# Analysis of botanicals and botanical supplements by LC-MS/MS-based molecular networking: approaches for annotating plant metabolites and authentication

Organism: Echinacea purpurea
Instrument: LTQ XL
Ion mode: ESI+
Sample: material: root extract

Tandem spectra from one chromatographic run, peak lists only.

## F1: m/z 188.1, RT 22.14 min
90.9 4
95.9 3
105.0 6
109.9 4
117.0 21
117.8 2
118.9 3
120.0 3
121.3 2
122.0 5
127.9 5
128.9 14
130.0 4
130.9 5
131.9 22
132.9 12
134.0 3
143.0 62
143.9 7
144.9 62
146.0 26
146.9 11
148.0 63
153.0 3
158.0 3
159.1 8
160.0 100
161.0 28
169.9 47
171.0 97
173.0 18
186.1 5
187.9 52

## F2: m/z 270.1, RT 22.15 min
90.8 6
116.9 4
127.8 7
128.9 39
131.0 4
141.0 10
142.9 35
145.1 8
153.9 9
154.9 20
156.1 6
169.0 54
171.0 48
179.1 14
180.9 7
185.0 5
186.0 10
186.9 4
192.2 11
196.0 6
197.0 43
199.0 13
200.1 7
201.2 4
202.2 5
212.1 16
214.0 100
228.2 10
229.1 3
240.2 7
241.1 4
242.1 15
252.2 7
255.2 5
268.1 8
270.1 16

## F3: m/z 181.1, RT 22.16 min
65.9 3
66.8 12
67.8 36
69.8 8
70.8 46
80.9 2
96.2 4
96.9 7
109.9 16
110.9 31
111.9 42
113.0 4
113.9 39
116.0 4
120.9 5
122.9 9
123.9 10
125.0 65
135.0 7
137.2 4
138.1 3
139.0 7
148.9 3
151.0 3
152.0 53
153.0 28
163.0 15
165.4 8
166.0 100
180.9 13

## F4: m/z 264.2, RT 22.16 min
80.9 2
90.9 4
92.9 2
94.9 2
96.9 3
104.9 15
106.8 7
108.8 4
119.0 16
121.0 6
131.0 12
132.9 33
135.0 7
143.1 3
145.0 40
147.1 8
149.0 30
162.9 11
169.9 2
172.4 4
173.1 17
190.5 8
191.1 100
206.0 3
208.2 2
222.1 5
236.1 2
246.3 10
264.0 10

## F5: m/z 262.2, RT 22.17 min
90.7 15
91.9 14
104.9 22
105.9 27
107.0 17
117.1 9
117.9 9
118.9 21
120.0 27
121.0 13
130.9 16
132.0 31
133.0 14
143.0 10
144.0 7
144.9 44
146.0 54
147.0 100
147.9 89
149.0 75
160.9 12
173.2 11
174.0 55
174.9 53
177.0 6
181.1 8
182.1 16
183.1 12
189.0 10
191.1 17
192.0 26
206.0 8
220.2 7
234.1 12
244.1 23
262.2 7

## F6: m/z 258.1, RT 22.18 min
90.8 3
105.0 6
114.9 4
116.9 71
127.9 10
128.9 4
130.0 7
142.9 41
144.9 100
146.0 2
148.0 15
153.0 4
154.1 9
160.0 6
170.2 5
170.9 61
173.0 4
188.0 36
202.1 6
216.1 2
230.0 10

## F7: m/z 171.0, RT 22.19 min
114.9 3
126.9 2
127.9 22
129.0 12
143.0 100
152.9 12
156.0 4
171.0 9

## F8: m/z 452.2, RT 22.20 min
127.9 4
143.0 5
145.1 4
147.0 3
170.9 14
173.1 3
191.0 6
244.1 3
246.2 19
264.2 98
278.3 2
434.2 100

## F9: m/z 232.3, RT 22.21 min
85.9 4
90.9 14
93.0 3
105.0 8
106.9 5
114.0 3
117.0 17
119.0 23
119.9 4
126.0 12
132.1 6
132.9 6
134.0 4
135.1 4
143.0 3
144.2 5
145.0 71
145.9 4
147.1 21
148.0 3
150.1 4
159.1 3
160.1 3
161.4 9
162.0 100
164.1 7
174.1 3
175.0 3
176.1 14
177.1 8
190.1 22
191.2 7
203.2 5
204.0 16
217.1 3
232.2 45

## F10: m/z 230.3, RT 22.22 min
91.0 3
102.9 3
105.0 4
117.0 7
117.9 3
119.0 3
119.9 5
128.0 3
128.9 6
131.0 12
132.1 8
132.8 6
143.1 9
144.4 5
145.0 11
146.0 8
147.1 2
155.5 3
156.3 3
157.0 3
158.0 3
158.9 3
160.0 100
162.2 3
172.1 2
173.1 6
174.0 19
186.0 2
187.3 3
188.1 6
199.6 4
201.2 6
202.2 14
215.1 13
228.0 2
230.2 23

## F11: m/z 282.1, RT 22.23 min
104.9 19
119.0 11
149.0 34
150.7 18
170.2 13
177.2 11
179.3 19
181.0 13
183.1 21
189.2 28
199.1 31
203.0 74
204.1 75
207.1 35
211.2 24
212.1 23
221.5 11
222.3 19
223.1 45
225.3 46
235.1 22
239.1 63
240.0 34
241.1 29
245.5 23
246.1 11
249.2 12
252.1 29
253.1 48
254.1 11
263.0 52
264.1 100
265.1 17
266.2 42
267.2 20
282.0 16

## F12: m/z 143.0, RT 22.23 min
72.8 2
114.9 10
127.0 14
127.9 100
142.9 45
